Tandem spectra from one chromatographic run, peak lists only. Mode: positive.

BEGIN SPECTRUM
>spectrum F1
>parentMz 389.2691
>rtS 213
57.0762[2%]|69.0722[11%]|71.0869[3%]|101.0598[4%]|111.0428[5%]|
111.1176[4%]|129.0550[9%]|129.1261[3%]|130.0588[5%]|147.0690[5%]|
149.0216[100%]|167.0341[12%]|241.1803[3%]|242.1834[8%]|259.1924[10%]|
260.1908[5%]|261.1480[2%]|263.0195[4%]|277.1357[7%]|279.1677[4%]|
372.3182[41%]|389.2716[54%]
END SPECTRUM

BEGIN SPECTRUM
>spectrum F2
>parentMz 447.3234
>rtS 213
59.0620[100%]|387.2398[25%]|412.3091[19%]|429.0860[26%]|430.3456[33%]
END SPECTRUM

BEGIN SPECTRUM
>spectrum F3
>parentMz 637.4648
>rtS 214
89.0610[3%]|133.0852[4%]|177.1149[2%]|337.0176[7%]|358.3705[4%]|
393.0798[8%]|413.2626[3%]|449.1359[10%]|525.1821[10%]|577.1980[3%]|
581.2357[43%]|628.9294[2%]|628.9616[8%]|637.4678[100%]
END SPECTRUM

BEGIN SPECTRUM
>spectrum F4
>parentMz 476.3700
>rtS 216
86.0731[26%]|86.0946[7%]|88.1128[100%]|133.0893[5%]|177.1104[8%]|
226.2492[5%]|357.1923[7%]|393.2193[20%]|394.2984[6%]|397.9715[6%]|
399.2395[7%]|415.2547[9%]|420.2856[7%]|430.3014[14%]|441.2781[6%]|
441.3113[18%]|441.3536[16%]|448.3061[10%]|458.3867[13%]|459.2831[63%]|
459.3939[7%]|474.8207[5%]
END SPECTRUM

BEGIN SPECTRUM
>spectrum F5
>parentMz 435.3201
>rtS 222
59.0628[18%]|88.1119[7%]|127.0893[2%]|149.0259[3%]|157.0828[2%]|
211.0781[5%]|212.0753[3%]|352.2014[10%]|362.1719[2%]|362.1872[5%]|
375.2561[17%]|375.2732[9%]|377.1232[2%]|382.3281[4%]|394.3011[4%]|
399.3350[4%]|400.3362[3%]|417.3176[2%]|417.3703[2%]|418.2399[11%]|
418.3417[3%]|435.3253[100%]
END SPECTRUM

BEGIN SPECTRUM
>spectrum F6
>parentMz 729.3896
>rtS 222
59.0630[3%]|88.1134[1%]|184.0767[3%]|219.1871[1%]|338.9834[2%]|
448.2863[3%]|451.3006[2%]|451.3426[1%]|476.2781[5%]|551.1458[1%]|
609.2319[2%]|638.3814[3%]|669.2523[2%]|669.4714[1%]|712.5341[1%]|
712.5782[8%]|729.3983[100%]
END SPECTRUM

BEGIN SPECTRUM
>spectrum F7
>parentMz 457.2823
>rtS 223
59.0626[8%]|59.0697[2%]|88.1151[12%]|173.0375[5%]|180.9868[4%]|
285.1592[7%]|323.2251[100%]|337.2317[7%]|337.2497[6%]|345.1570[36%]|
397.2593[23%]|397.2964[79%]|401.2032[15%]|401.2278[69%]|416.2622[19%]|
440.2768[6%]|440.3390[6%]
END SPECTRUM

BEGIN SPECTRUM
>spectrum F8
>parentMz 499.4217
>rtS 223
59.0625[21%]|109.0717[3%]|327.2136[2%]|337.2349[1%]|345.9527[3%]|
413.2455[2%]|413.2699[2%]|464.3746[1%]|482.4294[2%]|499.4226[100%]
END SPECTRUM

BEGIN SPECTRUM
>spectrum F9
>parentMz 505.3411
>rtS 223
59.0626[19%]|89.0613[12%]|117.0890[3%]|124.0837[2%]|133.0639[3%]|
133.0840[17%]|155.1853[3%]|177.1041[10%]|188.1434[3%]|199.1282[4%]|
221.1381[16%]|227.1268[3%]|265.1669[5%]|355.7981[3%]|362.2320[7%]|
377.8088[4%]|385.3867[6%]|459.2790[5%]|488.3438[8%]|496.8760[100%]|
498.9020[3%]|505.3353[83%]
END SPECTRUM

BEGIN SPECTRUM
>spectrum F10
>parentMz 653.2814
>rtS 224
99.0318[1%]|329.0951[1%]|352.9970[1%]|353.0228[1%]|375.2730[1%]|
385.1675[1%]|409.0481[2%]|409.0735[2%]|413.2697[1%]|485.0948[2%]|
533.2955[2%]|541.1608[14%]|580.2608[1%]|593.3262[2%]|597.2162[26%]|
635.5073[1%]|636.3052[2%]|636.3445[6%]|653.2843[100%]
END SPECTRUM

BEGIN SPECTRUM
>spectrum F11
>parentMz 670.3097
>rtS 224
409.0540[1%]|541.1581[7%]|597.2192[19%]|653.2812[100%]|670.3094[26%]
END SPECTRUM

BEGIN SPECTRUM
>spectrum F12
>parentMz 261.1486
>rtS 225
55.0560[5%]|98.9762[100%]|99.9807[44%]|128.0683[5%]|140.0013[26%]|
141.0045[31%]|141.0336[8%]|142.0335[5%]|158.9969[5%]|159.0054[12%]|
159.0324[8%]|159.9987[43%]|160.0410[12%]|178.0592[6%]|200.0632[6%]|
201.0226[6%]|201.0606[15%]|219.0956[13%]|220.0608[3%]|220.0891[6%]|
243.2016[10%]|244.1192[13%]
END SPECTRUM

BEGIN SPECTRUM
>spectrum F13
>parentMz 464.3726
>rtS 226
59.0609[1%]|74.0975[29%]|88.1125[2%]|181.0251[1%]|341.0126[1%]|
377.2822[1%]|406.2486[1%]|411.3625[1%]|423.3228[79%]|429.0903[2%]|
429.3613[2%]|431.0783[1%]|441.3302[1%]|447.1162[1%]|447.2895[10%]|
447.3710[1%]|447.3931[2%]|464.3672[100%]
END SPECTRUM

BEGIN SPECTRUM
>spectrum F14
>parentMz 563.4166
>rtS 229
59.0609[14%]|173.0884[2%]|285.1672[13%]|563.4196[100%]
END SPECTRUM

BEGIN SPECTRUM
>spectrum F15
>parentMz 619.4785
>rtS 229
59.0628[7%]|88.1185[1%]|413.2611[8%]|499.3118[14%]|619.4785[100%]
END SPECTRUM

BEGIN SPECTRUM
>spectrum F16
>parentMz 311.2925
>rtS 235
57.0720[2%]|67.0549[2%]|95.0841[2%]|101.0581[3%]|109.1036[1%]|
121.0614[3%]|125.0546[2%]|127.0879[2%]|153.1164[5%]|209.1179[4%]|
210.1356[1%]|210.1612[7%]|221.1188[5%]|238.1118[3%]|239.2420[18%]|
293.2535[6%]|293.2753[3%]|294.1739[2%]|294.2038[12%]|311.2969[100%]
END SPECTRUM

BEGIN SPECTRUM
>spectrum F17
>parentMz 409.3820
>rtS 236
57.0712[2%]|71.0868[3%]|113.1311[3%]|114.1400[1%]|121.0266[2%]|
122.0361[1%]|138.9656[1%]|149.0224[93%]|150.0258[47%]|167.0328[14%]|
168.0360[8%]|172.1146[2%]|225.1345[1%]|261.1467[3%]|262.1501[3%]|
279.1576[7%]|280.1624[11%]|391.0524[2%]|391.2800[3%]|392.2863[100%]|
392.3513[1%]|409.3832[22%]
END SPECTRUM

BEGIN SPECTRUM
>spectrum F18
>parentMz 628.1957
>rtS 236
73.0479[2%]|147.0649[1%]|207.0302[5%]|223.0625[22%]|241.0717[3%]|
266.9976[16%]|281.0502[17%]|297.0822[7%]|341.0183[16%]|355.0704[85%]|
371.1003[100%]|389.1102[3%]|415.0369[1%]|429.0899[15%]|445.1188[27%]|
593.1584[8%]|611.1694[6%]|628.1904[89%]
END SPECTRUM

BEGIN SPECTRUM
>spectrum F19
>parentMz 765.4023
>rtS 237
294.0878[3%]|322.1200[2%]|378.1818[4%]|486.1398[4%]|542.2059[27%]|
748.3712[100%]|765.3997[22%]
END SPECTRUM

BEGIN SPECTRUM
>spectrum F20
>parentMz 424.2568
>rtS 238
57.0722[3%]|71.0863[5%]|78.9679[3%]|89.0605[1%]|106.9595[2%]|
108.9793[3%]|136.9722[66%]|164.9657[58%]|182.9773[85%]|210.1500[1%]|
239.1498[2%]|277.0859[3%]|295.1044[43%]|323.2394[2%]|341.2172[2%]|
405.9443[1%]|407.2317[100%]|407.2641[7%]|407.2970[1%]|407.3057[3%]|
407.3338[4%]|424.2564[32%]
END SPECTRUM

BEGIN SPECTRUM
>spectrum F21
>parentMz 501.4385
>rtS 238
59.0616[30%]|88.1084[3%]|111.0917[28%]|223.0924[1%]|239.2371[10%]|
323.2338[6%]|424.2915[2%]|466.3918[7%]|501.4370[100%]
END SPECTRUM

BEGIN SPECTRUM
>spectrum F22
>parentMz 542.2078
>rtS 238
117.0074[1%]|117.0175[2%]|135.0166[1%]|147.0202[3%]|238.0262[10%]|
266.0569[1%]|294.0874[17%]|307.9995[2%]|322.1240[9%]|350.1656[1%]|
354.0642[1%]|378.1819[15%]|440.1006[1%]|486.1415[7%]|486.1602[2%]|
496.1621[4%]|507.3289[5%]|525.4373[2%]|542.2083[100%]
END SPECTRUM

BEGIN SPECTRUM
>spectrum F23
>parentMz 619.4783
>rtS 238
59.0629[12%]|149.0215[1%]|619.4791[100%]
END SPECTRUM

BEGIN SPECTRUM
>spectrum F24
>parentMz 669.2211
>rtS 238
59.0629[23%]|219.1678[11%]|219.1741[3%]|237.1731[2%]|278.1430[6%]|
279.0931[32%]|413.2521[11%]|413.2712[5%]|652.3929[3%]|669.2184[100%]
END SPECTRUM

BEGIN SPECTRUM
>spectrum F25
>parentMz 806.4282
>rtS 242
184.0741[1%]|301.1386[1%]|302.1421[1%]|303.1425[1%]|413.2652[44%]|
414.2686[94%]|415.2715[100%]|416.2746[41%]|748.5387[2%]|806.4257[9%]
END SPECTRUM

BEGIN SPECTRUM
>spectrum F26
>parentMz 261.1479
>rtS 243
98.9748[100%]|99.9767[38%]|121.0317[53%]|139.9997[23%]|149.0204[85%]|
160.0318[8%]|219.1186[14%]|226.1774[29%]|261.1492[21%]
END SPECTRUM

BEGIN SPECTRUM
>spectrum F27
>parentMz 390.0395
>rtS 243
101.0557[8%]|149.0230[100%]|167.0312[43%]|279.1604[61%]|311.3060[9%]|
349.0634[20%]|355.2878[10%]|373.3083[18%]
END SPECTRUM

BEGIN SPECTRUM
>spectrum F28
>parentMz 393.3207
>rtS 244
57.0723[4%]|58.0758[1%]|71.0869[5%]|72.0897[2%]|113.1323[4%]|
114.1358[2%]|121.0282[2%]|122.0328[2%]|149.0230[100%]|150.0264[97%]|
151.0281[62%]|167.0333[13%]|168.0367[14%]|169.0379[10%]|262.1512[2%]|
263.1535[4%]|279.1584[2%]|280.1620[10%]|281.1651[12%]
END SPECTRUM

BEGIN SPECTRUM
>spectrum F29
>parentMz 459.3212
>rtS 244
59.0656[3%]|69.0463[100%]|69.0714[11%]|88.1135[3%]|135.1112[12%]|
149.0302[14%]|279.1545[6%]|301.1428[12%]|301.1570[6%]|316.1785[10%]|
391.2823[30%]|398.2957[9%]|399.2950[19%]|424.3069[2%]|424.3534[7%]|
442.3125[9%]|442.3443[9%]|442.3759[5%]|442.3937[22%]
END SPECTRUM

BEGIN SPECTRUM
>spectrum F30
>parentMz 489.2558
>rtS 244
58.0660[1%]|97.0751[1%]|99.0926[4%]|160.9830[1%]|160.9934[4%]|
169.0935[4%]|204.9807[18%]|222.9914[2%]|246.9963[1%]|265.0141[1%]|
273.1189[5%]|273.1368[1%]|317.1059[50%]|335.1146[8%]|377.1263[12%]|
377.1453[2%]|487.6743[2%]|489.2543[100%]
END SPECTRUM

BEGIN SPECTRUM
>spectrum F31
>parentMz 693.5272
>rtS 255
59.0506[2%]|115.1121[1%]|117.0911[1%]|173.1536[4%]|175.1321[1%]|
231.1919[2%]|233.1697[2%]|289.2325[1%]|298.7398[1%]|301.1416[3%]|
302.1451[4%]|303.1469[2%]|347.2780[1%]|356.7773[1%]|405.3232[1%]|
413.2625[7%]|414.2697[14%]|415.2712[12%]|424.3302[1%]|598.4526[1%]|
685.0193[6%]|693.5266[100%]
END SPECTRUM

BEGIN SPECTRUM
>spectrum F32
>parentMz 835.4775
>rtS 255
88.1134[4%]|184.0707[1%]|219.1735[7%]|308.1267[4%]|336.1958[2%]|
364.1861[11%]|470.2313[2%]|526.2895[3%]|582.3463[8%]|660.5398[1%]|
688.4069[1%]|694.5187[1%]|744.4500[1%]|744.4867[1%]|748.3657[9%]|
748.4955[1%]|748.5311[1%]|800.5110[1%]|801.5502[1%]|818.5255[1%]|
832.7930[1%]|835.4759[100%]
END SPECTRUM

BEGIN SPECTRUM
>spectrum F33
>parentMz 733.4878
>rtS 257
184.0730[49%]|219.1686[6%]|343.1642[12%]|386.1720[8%]|413.2649[12%]|
492.2102[100%]|492.2482[9%]|548.2643[35%]|548.2896[14%]|548.3353[8%]|
573.4788[8%]|574.4891[57%]|592.4762[7%]|592.4890[32%]|592.5062[10%]|
604.3447[89%]|660.3978[11%]|673.2200[11%]|673.3336[9%]|689.2297[11%]|
715.5122[70%]|716.4655[9%]
END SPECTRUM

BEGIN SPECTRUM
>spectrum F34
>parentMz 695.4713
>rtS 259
163.1115[1%]|184.0699[1%]|203.1402[1%]|219.1740[52%]|566.3309[2%]|
580.5390[12%]|622.3856[2%]|654.4032[1%]|678.4348[1%]|693.2964[1%]|
695.4761[100%]
END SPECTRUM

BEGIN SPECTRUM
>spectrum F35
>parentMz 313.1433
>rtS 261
59.0604[3%]|65.0414[3%]|91.0546[75%]|102.0840[3%]|121.0284[3%]|
133.1035[2%]|149.0220[100%]|170.0837[4%]|183.0569[3%]|185.0944[3%]|
205.0838[32%]|212.1485[6%]|239.0663[3%]|295.1876[6%]|313.1461[46%]
END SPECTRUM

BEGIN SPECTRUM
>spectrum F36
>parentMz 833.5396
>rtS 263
163.1118[2%]|219.1735[11%]|362.1707[2%]|380.1815[1%]|468.2115[2%]|
486.2171[1%]|524.2765[3%]|542.2875[3%]|580.3410[1%]|598.3600[1%]|
630.3234[1%]|648.3187[1%]|648.3538[1%]|658.3916[1%]|686.3788[4%]|
704.3868[11%]|742.4265[2%]|742.4573[2%]|760.4499[7%]|798.5047[1%]|
816.5162[2%]|833.5439[100%]
END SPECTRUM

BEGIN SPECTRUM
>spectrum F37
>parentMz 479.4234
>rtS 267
88.1126[100%]|89.0716[1%]|89.1156[23%]|222.0882[1%]|281.0499[2%]|
282.0478[2%]|297.2086[2%]|356.0716[4%]|372.1013[4%]|395.3519[2%]|
413.2676[1%]|438.3246[1%]|462.3552[93%]|477.8803[2%]
END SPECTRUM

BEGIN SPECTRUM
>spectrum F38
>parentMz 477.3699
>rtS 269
59.0631[30%]|86.0703[1%]|86.0768[1%]|124.0482[1%]|149.0260[1%]|
317.1623[1%]|376.2806[10%]|376.2984[4%]|394.2200[2%]|436.3082[67%]|
441.3152[1%]|459.4254[4%]|460.2744[1%]|460.3304[2%]|477.3670[100%]
END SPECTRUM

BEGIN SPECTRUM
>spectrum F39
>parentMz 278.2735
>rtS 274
54.9893[3%]|89.0627[7%]|98.9756[25%]|107.0743[6%]|123.0877[5%]|
149.0233[93%]|158.0120[100%]|169.0903[4%]|195.0765[9%]|195.1149[7%]|
205.0898[42%]|208.1739[9%]|218.0770[7%]|219.0860[9%]|219.1716[5%]|
232.1730[19%]|236.1611[2%]|236.1730[7%]|237.1381[5%]|261.2379[9%]
END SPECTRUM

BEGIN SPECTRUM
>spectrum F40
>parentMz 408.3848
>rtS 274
57.0713[2%]|71.0868[3%]|113.1340[6%]|130.1634[1%]|149.0230[100%]|
167.0339[16%]|261.1465[5%]|279.1588[10%]|391.2838[87%]|391.3432[1%]|
408.3823[14%]
END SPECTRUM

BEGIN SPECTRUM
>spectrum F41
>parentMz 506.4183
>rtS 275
67.0552[3%]|88.1127[73%]|127.0837[5%]|275.2035[7%]|321.0372[11%]|
354.2034[4%]|377.0900[8%]|377.1898[12%]|433.2518[4%]|489.2250[5%]|
489.3152[36%]|506.4255[100%]
END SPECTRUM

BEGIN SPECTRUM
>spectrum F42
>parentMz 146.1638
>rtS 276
58.0656[1%]|58.0730[5%]|72.0822[92%]|75.0985[3%]|84.0814[20%]|
104.9940[3%]|112.1117[40%]|128.0779[4%]|129.1373[26%]|146.1654[100%]
END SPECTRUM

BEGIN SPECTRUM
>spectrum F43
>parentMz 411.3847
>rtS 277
55.0586[1%]|67.0579[2%]|81.0728[1%]|88.1098[6%]|95.0855[1%]|
109.1009[36%]|119.0841[3%]|127.1118[17%]|132.1429[2%]|133.1377[2%]|
229.1880[3%]|329.2436[4%]|393.3553[31%]|393.3884[26%]|394.3278[1%]|
411.3898[100%]
END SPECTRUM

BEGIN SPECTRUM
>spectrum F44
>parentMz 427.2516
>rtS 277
59.0630[1%]|62.9860[1%]|88.1126[4%]|105.0291[2%]|164.9879[14%]|
179.0004[17%]|180.9783[1%]|192.9799[1%]|194.9968[2%]|247.0614[10%]|
263.0655[1%]|329.1450[1%]|383.1743[1%]|383.2047[1%]|392.2796[2%]|
409.3622[2%]|427.2524[100%]
END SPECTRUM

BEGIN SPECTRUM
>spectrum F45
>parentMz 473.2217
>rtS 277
117.0082[1%]|147.0204[8%]|147.1155[3%]|159.0217[1%]|165.0308[3%]|
210.9894[3%]|229.0019[3%]|249.0641[3%]|305.0342[4%]|305.1289[4%]|
361.0963[8%]|361.1938[15%]|387.1476[1%]|413.2666[2%]|417.1591[100%]|
417.2562[10%]|473.2198[65%]
END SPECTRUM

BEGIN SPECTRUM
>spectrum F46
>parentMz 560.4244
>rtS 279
88.1124[100%]|88.9429[9%]|165.0930[13%]|525.3948[15%]|525.4210[53%]
END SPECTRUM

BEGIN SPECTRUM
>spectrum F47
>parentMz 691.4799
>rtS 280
59.0627[6%]|71.0614[13%]|184.0716[2%]|301.1414[12%]|413.2654[47%]|
593.4945[1%]|621.3368[1%]|661.3898[1%]|691.4789[100%]
END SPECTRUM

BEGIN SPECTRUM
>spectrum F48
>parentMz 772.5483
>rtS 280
184.0715[13%]|589.4776[3%]|613.4719[1%]|631.5050[1%]|713.4630[2%]|
713.4916[1%]|754.5380[16%]|770.0906[1%]|772.5459[100%]
END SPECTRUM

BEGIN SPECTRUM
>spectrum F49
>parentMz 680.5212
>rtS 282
59.0629[46%]|60.0651[5%]|184.0728[17%]|223.0525[3%]|271.2074[2%]|
279.1147[3%]|335.1792[5%]|453.1230[6%]|509.1848[25%]|565.2474[18%]|
621.3116[100%]|622.3199[5%]|678.1964[4%]|680.5278[28%]
END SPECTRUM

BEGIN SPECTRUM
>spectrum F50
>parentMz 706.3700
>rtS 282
86.0722[35%]|86.0986[8%]|184.0715[29%]|311.2589[100%]|313.2833[8%]|
339.2853[16%]|357.0609[11%]|357.0826[13%]|391.2295[8%]|431.1027[7%]|
434.2675[27%]|447.1162[12%]|449.1158[14%]|452.2750[11%]|521.4508[29%]|
547.4656[7%]|547.4791[13%]|565.4821[39%]|621.3164[9%]|646.2867[10%]|
646.3199[9%]|671.1927[7%]
END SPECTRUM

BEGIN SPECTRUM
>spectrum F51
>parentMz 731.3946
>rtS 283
111.0543[1%]|111.0641[1%]|111.0919[42%]|184.0739[11%]|185.0795[2%]|
309.2598[1%]|325.2867[2%]|378.2774[1%]|572.4803[4%]|572.5023[1%]|
590.4708[4%]|590.4966[1%]|590.5193[2%]|621.3032[2%]|621.3314[2%]|
713.4993[8%]|713.5349[2%]|731.3992[100%]
END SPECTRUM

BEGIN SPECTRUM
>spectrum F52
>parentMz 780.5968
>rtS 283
173.1506[1%]|184.0723[3%]|311.2620[2%]|385.2742[19%]|508.2888[2%]|
526.2933[1%]|621.3058[2%]|621.4874[8%]|639.5000[26%]|680.4261[2%]|
719.2838[9%]|720.2870[100%]|721.2791[1%]|721.3060[2%]|738.2947[2%]|
738.3264[1%]|762.4947[6%]|762.5295[3%]|762.5958[2%]|772.0824[2%]
END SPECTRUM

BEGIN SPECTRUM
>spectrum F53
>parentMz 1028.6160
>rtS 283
391.2857[3%]|509.1902[5%]|565.2469[5%]|621.3125[100%]|638.3371[55%]|
1028.6089[26%]
END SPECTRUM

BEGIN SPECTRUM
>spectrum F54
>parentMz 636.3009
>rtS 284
184.0755[78%]|495.4318[30%]|495.4516[10%]|565.2319[7%]|619.2916[75%]|
621.3094[100%]|621.3330[15%]
END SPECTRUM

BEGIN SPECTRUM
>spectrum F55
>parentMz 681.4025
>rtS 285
59.0629[1%]|215.1416[2%]|223.0517[4%]|271.2060[5%]|279.1148[6%]|
335.1775[9%]|397.0604[2%]|453.1232[9%]|509.1860[31%]|565.2489[30%]|
621.3105[100%]|622.3167[5%]
END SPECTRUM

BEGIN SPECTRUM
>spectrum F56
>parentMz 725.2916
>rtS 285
102.1288[2%]|104.0713[2%]|184.0725[6%]|185.0706[2%]|622.3371[1%]|
623.2983[1%]|623.3351[3%]|624.3129[2%]|624.3392[2%]|643.2903[100%]|
684.2214[3%]|684.2456[5%]|684.2758[2%]|725.2993[59%]
END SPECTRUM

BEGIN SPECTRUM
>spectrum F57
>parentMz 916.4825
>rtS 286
271.2050[1%]|335.1768[2%]|453.1296[1%]|509.1864[7%]|565.2459[11%]|
621.3113[100%]|638.3361[44%]
END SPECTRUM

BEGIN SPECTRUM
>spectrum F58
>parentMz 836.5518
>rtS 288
184.0731[1%]|337.2746[100%]|385.2746[86%]|647.5018[3%]|651.5308[1%]|
777.5834[2%]|778.5881[12%]|783.5024[2%]|801.5095[11%]|819.5148[48%]|
836.5443[89%]
END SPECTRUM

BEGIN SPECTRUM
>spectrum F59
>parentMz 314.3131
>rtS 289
69.0708[4%]|91.0551[7%]|92.0570[5%]|93.0711[3%]|95.0863[3%]|
111.1167[3%]|121.1021[3%]|123.1165[4%]|135.1180[10%]|137.1325[4%]|
149.0213[8%]|149.1347[7%]|150.0290[6%]|163.1473[4%]|177.1616[5%]|
181.1573[4%]|205.0803[4%]|247.2415[33%]|265.2529[35%]|279.2318[6%]|
297.1935[4%]|297.2789[100%]
END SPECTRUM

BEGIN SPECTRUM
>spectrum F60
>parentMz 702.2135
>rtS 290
124.9986[1%]|184.0733[39%]|207.0327[3%]|223.0621[8%]|266.9998[6%]|
281.0499[9%]|297.0833[7%]|315.0944[2%]|341.0175[18%]|355.0713[35%]|
371.1003[42%]|415.0349[1%]|429.0904[28%]|445.1193[31%]|463.1266[2%]|
503.1015[1%]|503.1152[1%]|519.1431[2%]|643.2941[2%]|644.3099[2%]|
667.1764[9%]|702.2128[100%]
END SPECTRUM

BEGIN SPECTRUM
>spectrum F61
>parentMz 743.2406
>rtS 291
59.0613[5%]|59.0682[3%]|86.0979[1%]|123.0887[4%]|184.0760[3%]|
246.1926[1%]|340.2967[3%]|413.2651[4%]|559.4754[1%]|560.4724[2%]|
584.4690[6%]|584.4954[2%]|602.4882[5%]|602.5161[2%]|684.4538[1%]|
684.5129[5%]|687.5369[1%]|709.5304[1%]|725.4865[14%]|743.2440[100%]
END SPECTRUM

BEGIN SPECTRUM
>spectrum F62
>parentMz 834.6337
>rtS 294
184.0734[16%]|219.1730[12%]|220.1772[6%]|233.1575[3%]|362.1756[7%]|
363.1782[3%]|533.3678[4%]|580.3388[9%]|581.3380[11%]|649.3241[4%]|
649.5114[4%]|651.5022[8%]|693.5386[3%]|705.3915[6%]|761.4576[13%]|
775.4745[5%]|775.5150[3%]|776.5762[100%]|799.5024[15%]|816.5494[4%]|
817.5165[19%]|817.5515[7%]
END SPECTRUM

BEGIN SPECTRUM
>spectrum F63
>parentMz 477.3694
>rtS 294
59.0627[34%]|301.1375[1%]|391.2822[1%]|391.3059[1%]|417.1572[1%]|
436.3118[1%]|436.3325[1%]|459.3687[1%]|477.3684[100%]
END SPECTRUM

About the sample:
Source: Homo sapiens
Material: cultured hepatoma cells
Medium: delipidated serum DMEM
Time: 24 h
Genotype: PPP1R3B overexpression
Treatment: oleic acid 200 uM
Method: positive mode QTOF lipidomics
Strain: HuH-7 Lok
Data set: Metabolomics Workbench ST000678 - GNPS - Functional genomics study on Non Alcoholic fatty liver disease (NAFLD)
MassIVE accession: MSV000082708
